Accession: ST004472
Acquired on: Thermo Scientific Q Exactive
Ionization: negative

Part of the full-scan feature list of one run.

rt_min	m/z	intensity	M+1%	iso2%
2.87	90.019	7.9e5	-	-
2.88	514.283	5.8e7	30	4
2.88	87.008	4.8e6	-	-
2.88	513.271	3.0e6	-	-
2.88	78.918	2.0e6	-	-
2.88	517.282	7.7e5	-	-
2.88	445.199	1.4e6	40	10
2.89	165.040	4.7e6	4	-
2.89	225.062	3.0e6	-	-
2.89	373.045	8.4e5	32	-
2.90	461.248	6.1e6	48	-
2.90	115.076	1.8e6	8	-
2.90	491.358	1.0e6	30	-
2.90	171.102	7.3e5	7	-
2.92	885.547	3.0e6	55	20
2.92	144.045	3.4e6	9	-
2.92	463.327	3.0e6	27	5
2.92	223.028	1.9e6	-	-
2.93	134.894	1.9e6	-	-
2.93	158.061	4.5e6	10	-
2.93	449.173	1.1e6	24	27
2.93	410.200	9.9e5	-	-
2.93	857.517	7.5e5	48	22
2.94	439.282	1.7e6	21	29
2.94	299.026	6.9e5	-	-
2.94	365.246	2.0e7	20	32
2.94	393.277	7.5e6	20	32
2.96	330.134	2.2e6	28	-
2.96	242.176	1.2e6	-	-
2.96	661.275	9.8e5	-	-
2.97	524.298	8.1e5	29	49
2.97	580.361	8.1e5	36	-
2.98	554.346	7.7e6	29	6
2.98	602.345	4.5e6	34	7
2.98	500.278	3.4e6	30	-
2.98	619.288	3.3e6	31	10
2.98	599.319	3.0e6	32	7
2.98	578.301	2.6e6	32	31
2.98	480.309	2.3e6	26	-
2.98	524.277	2.0e6	31	-
